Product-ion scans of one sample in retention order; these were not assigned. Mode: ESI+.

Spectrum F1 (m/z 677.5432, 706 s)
675.526;999
677.545;682
551.336;623
495.272;507
607.399;467
663.464;352
552.343;153
608.407;147
664.468;132
383.322;105
293.214;104
439.212;98
496.276;88
265.184;74

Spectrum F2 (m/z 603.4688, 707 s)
603.469;999
299.226;142
465.402;88
487.381;84
437.368;72
321.210;66
459.356;59
127.115;57
466.403;29
99.082;28
438.376;21
109.106;20
467.413;20
322.216;20

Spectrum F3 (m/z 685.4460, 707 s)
685.446;999
553.343;7
609.409;6
497.279;6
665.470;5

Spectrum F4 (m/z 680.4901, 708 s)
551.337;999
495.273;983
607.401;951
663.465;637
608.404;472
552.340;420
664.467;309
496.278;265
439.212;146
677.546;100
665.468;86
609.410;74
553.343;65
497.283;54

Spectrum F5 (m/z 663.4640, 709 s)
495.274;999
551.337;646
607.402;374
496.278;329
439.210;302
552.339;270
608.406;161
663.463;141
383.150;79
440.213;78
497.283;59
553.341;38
609.416;36
384.147;24

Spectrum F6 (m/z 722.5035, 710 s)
685.447;999
686.450;370
551.339;276
607.400;273
495.274;211
663.463;192
608.402;126
552.341;123
664.463;92
496.275;77
439.210;49
409.333;34
665.469;29
553.356;24

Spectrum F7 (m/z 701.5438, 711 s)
701.543;999
319.231;137
613.489;72
445.298;64
383.319;51
293.211;35
614.492;31
320.230;30
409.338;27
291.195;25
446.304;22
615.499;21
384.319;20
447.312;17

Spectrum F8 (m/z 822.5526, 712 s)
822.551;999
309.282;319
310.289;88
820.069;66

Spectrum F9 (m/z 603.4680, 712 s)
603.468;999
299.225;153
493.431;105
409.341;58
515.414;55
321.209;54
494.433;46
431.315;34
155.146;31
516.416;19
355.287;19
410.339;19
300.234;18
95.089;14

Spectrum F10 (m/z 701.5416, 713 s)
701.542;999
319.228;123
383.322;87
613.489;61
291.198;49
445.298;44
321.244;41
293.213;41
409.339;32
615.503;27
320.236;26
407.318;25
384.320;24
614.498;23

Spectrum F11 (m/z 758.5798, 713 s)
184.076;999
756.509;120
757.012;119
758.580;98
185.079;50
755.467;24
755.595;23

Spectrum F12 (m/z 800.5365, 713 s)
800.538;999
309.284;304
310.286;100
629.483;86
798.060;31
630.492;30
797.559;29
797.509;28
796.842;24
797.172;20
146.983;20
798.651;20

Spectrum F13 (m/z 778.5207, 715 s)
778.524;999
309.282;239
184.076;99
597.495;90
721.492;73
310.286;57
575.509;49
146.984;36
598.492;35
722.494;22
776.543;19
576.516;16
775.609;16
135.119;12

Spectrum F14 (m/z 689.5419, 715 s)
689.542;999
686.808;750
687.143;622
686.457;430
687.479;412
687.811;164
686.121;150
601.486;104
629.486;66
321.242;42
397.334;36
335.257;34
307.222;31
630.489;28

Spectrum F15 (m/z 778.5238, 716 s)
778.523;999
597.491;397
146.984;380
184.074;348
721.489;330
309.281;208
575.507;161
598.499;144
722.485;121
576.513;68
310.288;47
86.100;45
599.496;40
776.589;35

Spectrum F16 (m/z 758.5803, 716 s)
184.076;999
756.510;880
757.011;827
758.576;108
185.079;54
755.597;35
755.472;23
125.002;22
309.284;22
756.605;21

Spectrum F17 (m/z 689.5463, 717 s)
687.144;999
686.809;897
689.541;889
687.478;697
687.812;367
686.455;305
686.123;113
601.493;51
447.320;47
321.249;45
687.036;43
369.308;42
293.209;33
629.479;30

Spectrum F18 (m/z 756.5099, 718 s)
184.076;999
756.509;636
753.575;146
309.283;143
185.078;58
754.574;53
317.213;35
310.286;26

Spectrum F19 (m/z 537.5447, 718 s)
282.283;999
299.310;193
283.286;182
281.299;149
300.313;57
537.544;39

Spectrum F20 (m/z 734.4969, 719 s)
734.496;999
309.283;190
731.581;60
310.289;57
184.077;16
563.475;16
732.591;14
564.475;12
657.460;10
730.577;10
732.011;9
732.546;8

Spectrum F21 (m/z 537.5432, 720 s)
282.284;999
299.310;228
281.298;164
283.286;157
300.315;71
537.538;45
284.290;30

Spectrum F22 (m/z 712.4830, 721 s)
712.483;999
309.283;160
310.287;38
319.231;22
149.136;12
121.102;11
321.243;11
641.519;10

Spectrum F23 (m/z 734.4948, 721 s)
734.496;999
309.285;183
731.588;116
310.287;94
184.075;68
563.474;55
732.592;53
730.581;44
337.235;37
433.234;34

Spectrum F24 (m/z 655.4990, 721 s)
655.503;999
589.490;194
545.462;120
405.306;119
567.452;85
377.273;66
356.297;65
355.290;60
427.281;55
590.492;50
591.468;49
546.461;37

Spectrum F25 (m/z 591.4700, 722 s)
591.468;999
589.488;267
589.438;105
327.254;86
310.313;58
589.371;48
341.270;46
208.148;43
481.434;37

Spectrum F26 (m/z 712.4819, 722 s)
712.485;999
309.282;178
641.520;99
642.531;35
310.286;28
627.498;24
319.226;18
123.121;17
445.298;14
710.479;14
121.103;13

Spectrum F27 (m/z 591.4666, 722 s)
591.466;999
589.487;288
453.397;68
327.257;65
313.243;58
481.431;56
397.340;53
299.227;46
482.432;44
369.312;43
475.382;42
341.273;34
419.313;33
589.365;33

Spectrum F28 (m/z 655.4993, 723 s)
655.500;999
589.488;338
590.494;138
545.469;125
355.286;121
377.275;98
341.310;82
405.306;82
567.446;64
591.482;61
211.206;45
546.465;44
427.292;42
342.314;37

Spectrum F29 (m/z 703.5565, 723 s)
701.541;999
703.557;972
701.495;531
701.989;311
319.228;99
503.381;59
321.244;56
383.323;53
445.297;51
559.448;43
293.214;40
531.410;37
475.340;34
291.197;32

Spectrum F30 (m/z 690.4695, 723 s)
690.469;999
687.142;259
687.477;246
686.811;154
309.282;145
687.817;129
310.288;56
688.144;37
688.528;21
687.570;21
687.410;20
603.513;19
688.483;19

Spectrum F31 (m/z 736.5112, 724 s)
736.512;999
309.285;258
734.502;99
734.996;88
310.285;53
265.259;25
433.222;18
311.300;11
149.138;11
733.549;10

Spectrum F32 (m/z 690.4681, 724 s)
690.469;999
687.142;324
687.477;294
309.283;153
687.815;111
686.809;110
688.150;46
310.286;30
323.262;23
397.345;21
688.842;20
687.566;18

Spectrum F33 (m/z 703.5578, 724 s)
703.557;999
701.541;580
701.991;201
321.245;95
475.347;83
319.227;72
587.472;53
293.214;49
445.302;40
613.488;32
405.308;31
383.318;31
411.353;24
322.246;21

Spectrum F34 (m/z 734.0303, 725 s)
309.282;999
730.579;309
310.288;245
731.580;213
184.077;68
662.549;66
433.233;58
265.258;52
311.293;52
342.244;47
349.185;45
149.135;40
734.025;40
337.238;39

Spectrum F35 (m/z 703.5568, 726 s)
703.557;999
701.541;201
321.244;110
293.211;57
587.471;53
701.988;43
475.344;39
383.322;36
322.245;30
588.473;25
447.318;23
476.353;22
294.215;17
405.307;15

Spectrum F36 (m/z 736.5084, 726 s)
736.511;999
309.283;203
734.999;182
734.493;150
433.239;120
310.286;54
599.526;47

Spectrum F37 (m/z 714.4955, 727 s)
714.498;999
309.282;219
712.476;65
712.985;58
711.432;46
649.505;45
310.282;36
306.284;26
319.231;21
265.254;21
650.518;16
393.209;16
627.502;13
711.598;11

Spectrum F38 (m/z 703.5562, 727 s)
703.556;999
701.542;86
293.212;79
447.315;58
321.243;53
587.468;46
475.348;36
588.474;19
411.355;18
322.246;16
294.213;15
383.317;14
407.320;13
405.303;13

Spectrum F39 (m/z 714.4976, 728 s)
714.499;999
309.283;261
712.988;102
712.472;87
711.438;63
712.587;37
310.288;37
577.533;36
311.287;28
319.239;25
649.507;24
306.282;24
109.103;19
433.311;18

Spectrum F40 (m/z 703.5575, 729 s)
703.557;999
321.245;80
447.314;80
293.214;70
701.547;31
587.474;27
615.508;26
383.319;20
448.317;20
411.354;17
322.250;17
616.506;15
294.214;14
588.479;14

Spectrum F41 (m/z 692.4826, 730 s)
692.485;999
309.284;156
690.467;56
690.963;40
689.542;34
310.290;32
690.553;21
690.516;21
265.256;11

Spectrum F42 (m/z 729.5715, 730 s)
729.574;999
727.558;165
293.212;104
447.312;69
321.246;39
613.490;36
614.488;29
727.484;27
685.442;26
319.232;20
641.523;19
448.318;17
294.220;16
692.494;16

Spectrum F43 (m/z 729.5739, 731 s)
729.572;999
321.245;97
447.313;79
727.554;78
293.213;46
641.522;39
613.484;30
727.481;24
409.335;24
448.318;20
685.440;18
614.492;18
642.521;18
727.981;15

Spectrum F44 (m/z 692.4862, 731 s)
692.478;999
689.538;322
309.281;204
690.545;157
690.472;151
690.971;99
575.514;83

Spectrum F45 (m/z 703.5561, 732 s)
703.557;999
321.244;173
447.313;80
615.502;74
383.320;46
701.542;38
293.212;33
616.504;29
322.249;25
448.317;21
384.325;19
587.471;19
411.351;18
593.523;14

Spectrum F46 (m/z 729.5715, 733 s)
729.573;999
321.246;95
447.314;67
641.518;46
727.558;39
409.339;30
293.212;25
322.248;24
642.522;21
448.318;19
319.229;19
613.493;16
619.540;13
410.340;13

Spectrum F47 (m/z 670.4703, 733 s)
670.470;999
309.281;122
667.411;82
668.463;55
667.556;52
668.416;40
667.798;33
668.955;24

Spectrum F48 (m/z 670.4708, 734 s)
670.472;999
667.418;147
667.558;133
309.284;131
668.413;101
603.508;78
667.783;46

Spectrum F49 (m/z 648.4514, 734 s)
648.457;999
577.496;96
309.281;48
578.491;43
337.110;42
645.505;36

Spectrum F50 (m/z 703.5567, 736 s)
703.557;999
321.244;93
293.212;63
615.503;53
447.314;37
419.281;31
383.321;27
616.511;21
411.351;17
322.246;15
294.214;11
587.471;10
448.320;10
449.329;10

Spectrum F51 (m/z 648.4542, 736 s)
648.458;999
577.485;172
309.277;64
578.489;62
337.108;53
646.438;35

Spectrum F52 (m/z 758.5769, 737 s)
184.076;999
755.589;400
756.594;244
758.580;94
185.078;62
319.229;53
756.471;35
473.324;24
639.507;22
757.003;21

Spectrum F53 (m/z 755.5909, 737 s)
184.076;999
755.588;716
319.229;104
473.334;31
639.507;30
185.076;29
753.565;28
320.232;25

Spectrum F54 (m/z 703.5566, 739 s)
703.557;999
321.244;128
615.503;71
383.320;71
293.211;66
447.313;60
616.509;37
617.518;35
323.259;31
411.349;29
322.250;28
449.330;25
419.282;21
384.324;19

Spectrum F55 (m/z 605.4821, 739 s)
605.482;999
411.353;134
355.287;87
439.379;85
155.143;54
433.332;53
440.389;38
461.368;38
383.321;37
405.305;34
377.266;33
327.260;30
412.351;29
384.327;28

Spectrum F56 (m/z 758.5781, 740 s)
184.076;999
755.589;374
756.590;244
758.583;136
756.503;55
319.227;54
473.332;49
185.079;48
755.466;40
757.002;21
755.188;20

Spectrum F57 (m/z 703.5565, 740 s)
703.556;999
321.244;160
447.312;66
615.500;64
383.319;51
322.249;34
411.349;33
293.213;32
701.541;24
449.330;23
617.516;22
616.511;20
384.323;19
409.340;18

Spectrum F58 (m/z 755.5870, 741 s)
184.076;999
755.588;361
185.080;37
639.507;28
319.224;24
473.331;21
321.242;20

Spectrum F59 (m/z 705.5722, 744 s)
705.570;999
703.558;555
617.512;67
449.325;65
321.243;63
411.345;58
293.212;55
409.340;45
383.318;40
450.329;37
323.258;35
405.305;34
595.533;27
618.533;27

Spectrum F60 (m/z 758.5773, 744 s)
184.076;999
755.586;206
756.593;139
758.584;121
185.080;53
755.473;43
756.497;42
319.230;34
473.329;21

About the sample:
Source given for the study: food metagenome
Acquired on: maXis
Preparation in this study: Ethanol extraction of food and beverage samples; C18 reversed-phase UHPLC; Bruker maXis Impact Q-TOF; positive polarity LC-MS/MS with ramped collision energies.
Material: food and beverage
Method: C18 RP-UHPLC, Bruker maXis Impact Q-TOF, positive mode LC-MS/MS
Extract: ethanol
Data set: Global Foodomics dataset 3500
Keywords: food
